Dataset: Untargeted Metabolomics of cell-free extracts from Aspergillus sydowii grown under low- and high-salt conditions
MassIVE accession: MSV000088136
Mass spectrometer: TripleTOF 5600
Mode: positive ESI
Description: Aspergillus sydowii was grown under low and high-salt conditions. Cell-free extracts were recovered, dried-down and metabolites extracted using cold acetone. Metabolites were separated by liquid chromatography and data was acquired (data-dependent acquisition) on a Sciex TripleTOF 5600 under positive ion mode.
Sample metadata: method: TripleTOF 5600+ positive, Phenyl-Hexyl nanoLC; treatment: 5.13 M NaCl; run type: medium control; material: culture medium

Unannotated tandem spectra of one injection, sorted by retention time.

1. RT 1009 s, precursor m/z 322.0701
{"peak_mz": [155.034, 158.969, 158.982, 188.010, 188.986, 190.027, 190.123, 192.009, 218.993, 234.020, 234.133, 304.127, 304.200, 305.089],
 "I": [14, 16, 18, 47, 100, 21, 23, 19, 17, 82, 18, 16, 29, 18]}

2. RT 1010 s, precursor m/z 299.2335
{"peak_mz": [72.047, 133.070, 186.998, 199.150, 217.162, 228.199, 245.152, 253.120, 263.161, 271.239, 281.112, 281.220, 283.048, 299.232],
 "I": [8, 9, 12, 14, 9, 8, 21, 16, 26, 26, 9, 9, 100, 48]}

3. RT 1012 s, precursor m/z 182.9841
{"peak_mz": [80.995, 97.968, 98.986, 105.033, 127.016, 127.036, 137.017, 137.056, 137.962, 138.969, 141.936, 141.957, 155.048, 165.126],
 "I": [9, 24, 20, 24, 49, 8, 11, 17, 33, 10, 15, 100, 81, 14]}

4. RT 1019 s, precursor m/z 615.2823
{"peak_mz": [144.101, 149.096, 172.095, 213.056, 310.183, 328.195, 385.220, 454.173, 458.193, 475.224, 515.258, 540.243, 615.276],
 "I": [94, 4, 31, 5, 7, 7, 31, 5, 5, 3, 7, 57, 100]}

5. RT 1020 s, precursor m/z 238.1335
{"peak_mz": [121.075, 146.003, 147.982, 176.983, 185.132, 192.014, 192.142, 196.981, 203.055, 218.142, 218.157, 220.157, 223.103, 238.132],
 "I": [3, 2, 3, 4, 3, 5, 2, 5, 2, 15, 5, 26, 2, 100]}

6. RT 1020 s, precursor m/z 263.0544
{"peak_mz": [121.027, 135.079, 139.040, 159.033, 199.139, 202.144, 205.126, 217.090, 217.144, 217.163, 227.135, 245.099, 245.156, 263.056],
 "I": [17, 24, 41, 25, 29, 15, 36, 15, 19, 31, 30, 75, 53, 100]}

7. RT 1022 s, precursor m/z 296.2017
{"peak_mz": [147.119, 172.113, 189.149, 202.110, 205.110, 214.111, 223.122, 233.134, 233.148, 255.059, 260.213, 267.143, 278.156, 278.220],
 "I": [5, 7, 7, 6, 11, 27, 21, 7, 6, 8, 15, 6, 8, 100]}

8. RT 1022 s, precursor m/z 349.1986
{"peak_mz": [120.078, 173.005, 182.138, 190.124, 195.139, 200.088, 218.112, 224.073, 235.146, 261.102, 267.123, 293.106, 331.186, 349.197],
 "I": [5, 2, 2, 1, 7, 8, 3, 2, 2, 3, 3, 2, 2, 100]}

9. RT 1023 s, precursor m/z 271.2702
{"peak_mz": [141.094, 183.051, 205.107, 229.216, 235.138, 235.157, 235.166, 235.204, 240.232, 243.210, 253.156, 253.195, 254.243, 271.268],
 "I": [4, 3, 3, 8, 4, 2, 2, 2, 42, 4, 9, 6, 8, 100]}

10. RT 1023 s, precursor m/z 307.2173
{"peak_mz": [159.090, 213.169, 215.135, 217.141, 219.159, 243.211, 245.169, 245.184, 247.182, 253.194, 253.209, 265.199, 271.204, 289.214],
 "I": [16, 13, 11, 90, 66, 19, 15, 11, 23, 31, 13, 46, 100, 99]}

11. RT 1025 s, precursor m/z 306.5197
{"peak_mz": [123.115, 124.108, 136.051, 143.093, 159.064, 202.107, 216.119, 219.180, 234.809, 235.145, 243.142, 245.153, 250.156, 275.174],
 "I": [45, 42, 74, 91, 31, 74, 86, 29, 36, 45, 46, 60, 100, 56]}

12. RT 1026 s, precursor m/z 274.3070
{"peak_mz": [88.076, 106.087, 230.248, 256.263],
 "I": [7, 11, 7, 100]}
